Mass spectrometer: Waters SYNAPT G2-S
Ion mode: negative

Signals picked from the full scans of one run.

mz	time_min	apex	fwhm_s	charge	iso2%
239.129	5.02	3.5e2	32	-	-
371.157	5.02	2.6e2	40	-	-
475.833	5.02	2.1e2	36	-	-
175.959	5.02	2.0e2	36	-	-
493.168	5.10	1.2e3	21	-	-
193.035	5.10	1.2e3	16	-	-
447.186	5.10	7.3e2	28	-	-
347.207	5.10	4.7e2	23	-	-
315.180	5.10	3.5e2	32	-	-
149.908	5.10	3.4e2	56	-	-
165.042	5.10	2.1e2	23	-	-
229.017	5.16	1.5e3	20	-	-
549.115	5.16	1.1e3	20	-	-
253.106	5.16	6.5e2	16	-	-
149.061	5.16	5.5e2	12	-	-
287.055	5.16	3.8e2	40	-	-
254.916	5.16	2.9e2	48	-	-
212.002	5.16	2.8e2	48	-	-
260.185	5.16	2.7e2	45	-	-
471.148	5.16	2.2e2	28	-	-
239.092	5.24	1.3e3	23	-	-
403.159	5.24	1.2e3	15	-	-
341.156	5.24	1.0e3	28	-	-
425.143	5.24	9.5e2	23	-	-
259.181	5.24	8.7e2	36	-	-
180.973	5.24	7.8e2	68	-	-
475.198	5.24	6.1e2	28	-	-
451.120	5.24	5.1e2	32	-	-
507.147	5.24	4.9e2	20	-	-
325.152	5.24	4.8e2	23	-	-
567.070	5.24	4.8e2	23	-	-
295.115	5.24	4.2e2	40	-	-
272.096	5.24	4.0e2	20	-	-
317.880	5.24	3.0e2	60	-	-
167.918	5.24	2.5e2	93	-	-
375.877	5.24	2.3e2	48	-	-
162.894	5.24	2.2e2	20	-	-
322.911	5.24	2.0e2	15	-	-
210.950	5.24	1.6e2	44	-	-
321.182	5.30	1.3e3	41	-	-
401.081	5.30	5.7e2	23	-	-
166.087	5.30	4.1e2	28	-	-
363.014	5.30	3.5e2	25	-	-
389.167	5.30	3.4e2	51	-	-
102.957	5.30	2.8e2	48	-	-
521.166	5.30	2.2e2	32	-	-
289.884	5.35	8.8e2	40	-	-
316.947	5.35	8.3e2	64	-	-
151.923	5.35	7.6e2	129	-	-
339.017	5.35	6.9e2	36	-	-
497.159	5.35	5.3e2	28	-	-
111.009	5.35	2.3e2	60	-	-
279.123	5.35	1.9e2	28	-	-
420.841	5.35	1.7e2	20	-	-
235.925	5.43	1.2e3	93	-	-
195.913	5.43	1.1e3	88	-	-
339.866	5.43	5.3e2	56	-	-
384.934	5.43	4.3e2	117	-	-
397.114	5.43	3.6e2	32	-	-
254.925	5.43	3.4e2	56	-	-
271.874	5.43	2.6e2	61	-	-
329.871	5.43	2.5e2	36	-	-
465.843	5.43	2.4e2	20	-	-
365.889	5.43	2.1e2	43	-	-
375.164	5.49	1.3e3	41	-	-
181.087	5.49	1.1e3	16	-	-
449.104	5.49	8.9e2	28	-	-
242.943	5.49	8.6e2	69	-	-
289.065	5.49	7.9e2	45	-	-
452.921	5.49	3.0e2	61	-	-
150.916	5.49	2.4e2	40	-	-
217.017	5.57	1.6e3	12	-	-
283.049	5.57	6.1e2	40	-	-
357.055	5.57	5.0e2	53	-	-
102.971	5.57	1.7e2	28	-	-
219.065	5.63	1.4e3	21	-	-
245.138	5.63	1.3e3	25	-	-
217.087	5.63	2.0e2	28	-	-
471.182	5.71	1.0e3	20	-	-
495.144	5.71	2.7e2	23	-	-
163.076	5.76	1.5e3	28	-	-
181.084	5.76	1.4e3	12	-	-
383.131	5.76	1.2e3	28	-	-
272.150	5.76	1.1e3	20	-	-
190.928	5.76	3.5e2	51	-	-
263.102	5.76	3.1e2	32	-	-
451.159	5.76	1.8e2	35	-	-
297.042	5.82	1.4e3	33	-	-
413.142	5.82	1.3e3	49	-	-
493.180	5.82	1.2e3	20	-	-
317.195	5.82	7.6e2	40	-	-
391.159	5.82	5.9e2	40	-	-
463.215	5.82	5.2e2	45	-	-
131.036	5.82	3.3e2	28	-	-
325.039	5.90	1.2e3	17	-	-
349.149	5.90	6.2e2	17	-	-
477.137	5.90	6.0e2	20	-	-
235.043	5.90	4.5e2	33	-	-
187.097	5.90	4.1e2	28	-	-
469.132	5.96	9.6e2	28	-	-
285.133	5.96	8.6e2	33	-	-
253.106	5.96	8.5e2	25	-	-
461.201	5.96	7.1e2	32	-	-
228.009	5.96	4.3e2	28	-	-
269.175	6.04	1.4e3	50	-	-
185.118	6.04	1.4e3	33	-	-
259.181	6.04	1.2e3	20	-	-
513.194	6.04	1.2e3	24	-	-
337.090	6.04	9.6e2	28	-	-
455.156	6.10	1.2e3	17	-	-
479.190	6.10	7.5e2	91	-	-
515.211	6.10	4.1e2	28	-	-
399.162	6.18	1.6e3	32	-	-
348.148	6.18	1.2e3	24	-	-
211.097	6.18	8.8e2	20	-	-
447.130	6.18	5.3e2	24	-	-
329.195	6.18	4.8e2	25	-	-
595.270	6.24	1.4e3	52	-	-
359.133	6.24	1.2e3	25	-	-
473.202	6.24	1.0e3	57	-	-
429.137	6.24	7.6e2	42	-	-
475.216	6.30	1.4e3	45	-	-
241.144	6.30	1.4e3	24	-	-
473.104	6.30	1.3e3	29	-	-
231.160	6.30	7.2e2	33	-	-
481.163	6.30	4.9e2	37	-	-
499.178	6.38	1.5e3	29	-	-
423.166	6.38	1.4e3	37	-	-
510.142	6.38	1.3e3	29	-	-
505.206	6.38	1.2e3	41	-	-
521.161	6.38	1.2e3	15	-	-
367.103	6.38	1.1e3	25	-	-
535.309	6.38	8.5e2	29	-	-
547.275	6.38	8.2e2	24	-	-
267.159	6.38	8.0e2	49	-	-
299.184	6.38	8.0e2	32	-	-
521.238	6.38	7.9e2	25	-	-
501.232	6.38	7.4e2	86	-	-
487.216	6.38	7.2e2	44	-	-
467.152	6.38	6.6e2	37	-	-
469.167	6.44	1.5e3	29	-	-
285.170	6.44	1.5e3	57	-	-
523.216	6.44	1.3e3	36	-	-
295.154	6.44	8.7e2	69	-	-
465.136	6.44	7.1e2	45	-	-
386.154	6.44	6.5e2	62	-	-
419.209	6.44	6.0e2	24	-	-
489.232	6.44	5.1e2	34	-	-
497.162	6.52	1.6e3	41	-	-
533.294	6.52	1.4e3	32	-	-
157.013	6.52	1.3e3	37	-	-
265.145	6.52	1.1e3	37	-	-
414.200	6.52	1.0e3	24	-	-
485.202	6.52	1.0e3	32	-	-
496.158	6.52	9.4e2	37	-	-
627.335	6.52	9.2e2	20	-	-
287.185	6.52	5.2e2	89	-	-
531.277	6.58	1.3e3	61	-	-
387.238	6.58	1.2e3	17	-	-
596.273	6.58	1.1e3	32	-	-
369.174	6.58	6.4e2	17	-	-
298.166	6.58	5.4e2	17	-	-
371.243	6.66	1.6e3	20	-	-
299.186	6.66	1.5e3	62	-	-
397.168	6.66	1.3e3	37	-	-
484.261	6.66	9.5e2	32	-	-
567.279	6.66	9.3e2	29	-	-
545.257	6.66	8.7e2	34	-	-
365.123	6.72	1.6e3	24	-	-
293.138	6.72	1.4e3	41	-	-
297.170	6.72	1.3e3	54	-	-
465.175	6.72	1.1e3	41	-	-
469.205	6.72	1.0e3	57	-	-
347.151	6.72	7.0e2	29	-	-
353.197	6.72	5.7e2	66	-	-
427.233	6.72	4.8e2	57	-	-
315.181	6.77	1.6e3	20	-	-
495.183	6.77	1.2e3	37	-	-
449.179	6.77	6.4e2	32	-	-
309.171	6.77	6.3e2	40	-	-
329.196	6.77	4.1e2	32	-	-
445.207	6.85	1.1e3	29	-	-
625.356	6.85	9.5e2	49	-	-
519.314	6.85	8.3e2	44	-	-
503.282	6.85	5.6e2	36	-	-
429.247	6.85	4.5e2	53	-	-
584.231	6.85	4.3e2	45	-	-
375.203	6.85	3.6e2	66	-	-
232.059	6.91	1.6e3	25	-	-
497.200	6.91	1.5e3	74	1	-
313.164	6.91	1.3e3	42	-	-
499.252	6.91	1.1e3	45	-	-
339.181	6.91	7.9e2	41	-	-
251.165	6.91	7.2e2	29	-	-
369.227	6.91	6.7e2	65	-	-
561.228	6.91	6.3e2	24	-	-
313.202	6.91	6.0e2	29	-	-
392.115	6.99	1.1e3	20	-	-
563.283	6.99	1.0e3	25	-	-
402.195	6.99	9.4e2	17	-	-
513.230	6.99	7.6e2	24	-	-
455.263	6.99	4.3e2	37	-	-
529.301	6.99	3.7e2	45	-	-
391.135	7.05	1.4e3	20	-	-
325.201	7.05	1.3e3	29	-	-
341.196	7.05	9.5e2	57	-	-
433.242	7.05	9.4e2	33	-	-
367.176	7.05	7.4e2	29	-	-
493.202	7.05	7.3e2	29	-	-
413.199	7.05	4.7e2	33	-	-
289.144	7.05	4.5e2	40	-	-
410.199	7.13	1.1e3	29	-	-
457.168	7.13	1.0e3	86	-	-
501.268	7.13	8.7e2	57	-	-
351.216	7.13	5.9e2	40	-	-
327.216	7.13	5.3e2	74	-	-
453.249	7.13	5.3e2	33	-	-
543.277	7.13	4.0e2	37	-	-
183.103	7.19	1.6e3	20	-	-
353.233	7.19	1.6e3	24	1	-
195.139	7.19	1.1e3	42	-	-
457.243	7.19	9.0e2	42	-	-
347.185	7.19	7.2e2	37	-	-
445.279	7.19	5.8e2	28	-	-
146.961	7.19	4.9e2	45	-	-
237.149	7.19	4.8e2	70	-	-
523.253	7.19	3.7e2	32	-	-
304.157	7.25	1.4e3	15	-	-
431.264	7.25	4.8e2	24	-	-
367.210	7.25	3.7e2	40	-	-
277.143	7.33	1.4e3	32	-	-
481.279	7.33	6.4e2	24	-	-
469.279	7.33	5.1e2	45	-	-
501.305	7.33	4.3e2	20	-	-
359.170	7.39	1.6e3	20	-	-
447.257	7.39	1.5e3	20	-	-
225.060	7.39	7.8e2	28	-	-
197.155	7.39	6.7e2	40	-	-
433.278	7.39	6.1e2	21	-	-
351.163	7.39	5.5e2	32	-	-
457.279	7.39	3.9e2	28	-	-
242.944	7.39	3.4e2	40	-	-
154.947	7.39	2.3e2	96	-	-
328.158	7.47	1.4e3	12	-	-
213.150	7.47	1.4e3	25	-	-
463.193	7.47	1.3e3	21	-	-
269.175	7.47	1.2e3	23	-	-
469.242	7.47	1.1e3	28	-	-
491.227	7.47	1.0e3	53	-	-
489.210	7.47	8.4e2	17	-	-
383.206	7.47	5.1e2	20	-	-
335.148	7.47	2.9e2	43	-	-
157.013	7.47	2.2e2	33	-	-
479.265	7.53	1.4e3	28	-	-
209.154	7.53	1.2e3	28	-	-
399.218	7.53	5.7e2	15	-	-
459.258	7.53	5.2e2	40	-	-
393.192	7.53	5.1e2	25	-	-
301.202	7.53	3.8e2	20	-	-
151.924	7.53	3.2e2	16	-	-
341.231	7.53	2.1e2	36	-	-
257.175	7.61	1.2e3	28	-	-
281.175	7.61	4.9e2	33	-	-
471.291	7.61	2.6e2	28	-	-
461.155	7.61	2.2e2	32	-	-
425.251	7.66	9.2e2	20	-	-
361.165	7.66	3.1e2	53	-	-
337.183	7.66	2.8e2	41	-	-
165.041	7.66	2.1e2	48	-	-
341.195	7.72	1.1e3	23	-	-
397.184	7.72	1.0e3	15	-	-
183.012	7.72	3.9e2	25	-	-
309.169	7.72	3.2e2	33	-	-
225.069	7.80	1.2e3	28	-	-
343.211	7.80	1.0e3	20	-	-
473.276	7.80	5.2e2	25	-	-
114.935	7.80	4.7e2	23	-	-
483.294	7.80	3.0e2	41	-	-
223.170	7.80	2.8e2	28	-	-
176.895	7.80	2.4e2	56	-	-
373.222	7.80	1.5e2	21	-	-
441.252	7.86	9.5e2	16	-	-
243.197	7.86	3.9e2	16	-	-
520.909	7.86	3.4e2	76	-	-
600.225	7.94	5.4e2	43	-	-
328.183	7.94	3.5e2	56	-	-
281.622	7.94	2.4e2	59	-	-
394.174	7.99	3.8e2	64	-	-
485.277	8.07	9.1e2	20	-	-
225.571	8.07	4.8e2	36	-	-
410.859	8.07	2.2e2	44	-	-
398.866	8.07	1.5e2	28	-	-
102.949	8.13	4.0e2	127	-	-
489.276	8.13	2.6e2	28	-	-
311.222	8.27	4.9e2	25	-	-
394.887	8.27	4.0e2	64	-	-
184.916	8.27	1.4e2	36	-	-
343.247	8.32	7.2e2	12	-	-
192.928	8.32	4.6e2	53	-	-
477.228	8.32	3.9e2	16	-	-
118.933	8.40	2.5e2	48	-	-
330.879	8.40	1.8e2	31	-	-
473.284	8.46	5.9e2	28	-	-
330.899	8.46	3.8e2	104	-	-
240.910	8.46	2.5e2	92	-	-
337.184	8.46	1.9e2	28	-	-
174.863	8.54	2.8e2	79	-	-
194.924	8.54	2.1e2	56	-	-
251.132	8.60	6.7e2	20	-	-
349.205	8.60	4.2e2	20	-	-
146.923	8.60	3.6e2	92	-	-
314.241	8.60	1.3e2	25	-	-
311.168	8.65	9.0e2	117	1	-
551.307	8.65	1.9e2	51	-	-
309.174	8.73	5.1e2	76	-	-
343.248	8.79	1.5e3	21	-	-
315.254	8.79	1.5e3	20	-	-
328.903	8.87	5.3e2	96	-	-
269.211	8.93	5.6e2	68	-	-
285.243	8.93	4.3e2	73	-	-
196.027	8.93	1.7e2	35	-	-
353.199	9.01	3.5e2	52	-	-
351.218	9.06	2.1e2	56	-	-
407.186	9.12	1.2e3	53	-	-
264.160	9.12	1.2e3	15	-	-
271.227	9.12	7.1e2	41	-	-
396.891	9.12	6.2e2	80	-	-
283.227	9.12	5.3e2	33	-	-
183.011	9.12	4.9e2	40	-	-
415.269	9.12	4.2e2	36	-	-
255.196	9.12	3.8e2	64	-	-
365.232	9.20	3.7e2	53	-	-
172.958	9.20	3.0e2	61	-	-
421.223	9.20	3.0e2	32	-	-
187.098	9.20	2.2e2	96	-	-
297.243	9.26	1.4e3	28	1	-
313.110	9.26	3.5e2	23	-	-
688.755	9.26	2.4e2	56	-	-
150.915	9.34	4.6e2	132	-	-
260.916	9.34	2.7e2	152	-	-
725.394	9.34	2.7e2	16	-	-
316.874	9.34	2.6e2	40	-	-
398.886	9.34	2.5e2	112	-	-
475.172	9.34	2.2e2	32	-	-
190.928	9.40	8.6e2	80	-	-
258.916	9.40	7.0e2	61	-	-
176.895	9.40	3.5e2	85	-	-
408.189	9.40	3.3e2	35	-	-
704.805	9.40	3.3e2	20	-	-
783.742	9.40	2.7e2	44	-	-
478.846	9.48	5.4e2	60	-	-
808.833	9.48	4.2e2	37	-	-
764.671	9.48	2.9e2	37	-	-
298.155	9.48	2.6e2	23	-	-
101.924	9.48	2.0e2	33	-	-
704.725	9.48	1.9e2	56	-	-
102.957	9.53	1.6e3	149	-	-
216.853	9.53	1.0e3	25	1	-
114.934	9.53	8.5e2	48	-	-
377.272	9.53	8.0e2	68	-	-
394.890	9.53	7.9e2	73	-	-
146.938	9.53	6.8e2	61	-	-
256.845	9.53	6.1e2	28	-	-
321.208	9.53	4.8e2	44	-	-
199.851	9.53	4.6e2	60	-	-
307.157	9.53	4.3e2	35	-	-
264.856	9.53	3.5e2	45	-	-
678.799	9.53	3.4e2	32	-	-
680.795	9.53	3.0e2	69	-	-
462.875	9.53	3.0e2	52	-	-
342.199	9.53	2.4e2	28	-	-
836.697	9.53	2.1e2	48	-	-
395.242	9.59	8.8e2	28	-	-
326.902	9.59	8.6e2	40	-	-
410.860	9.59	7.3e2	56	-	-
104.954	9.59	5.5e2	85	-	-
177.903	9.59	5.3e2	73	-	-
432.193	9.59	4.4e2	68	-	-
766.768	9.59	4.0e2	20	-	-
100.926	9.59	3.9e2	88	-	-
184.916	9.59	3.5e2	56	-	-
772.707	9.59	3.4e2	37	-	-
272.881	9.59	3.4e2	40	-	-
682.810	9.59	2.7e2	52	-	-
360.973	9.59	2.4e2	45	-	-
191.019	9.59	2.2e2	45	-	-
348.817	9.59	1.8e2	20	-	-
342.872	9.67	1.4e3	53	-	-
327.126	9.67	7.6e2	20	-	-
442.893	9.67	7.3e2	61	-	-
118.927	9.67	6.7e2	73	-	-
614.823	9.67	6.1e2	25	-	-
698.780	9.67	5.0e2	56	-	-
271.064	9.67	4.7e2	45	-	-
134.061	9.67	4.2e2	100	-	-
374.813	9.67	4.2e2	65	-	-
433.188	9.67	3.9e2	53	-	-
578.778	9.67	3.8e2	53	-	-
154.947	9.67	3.8e2	52	-	-
846.726	9.67	3.7e2	40	-	-
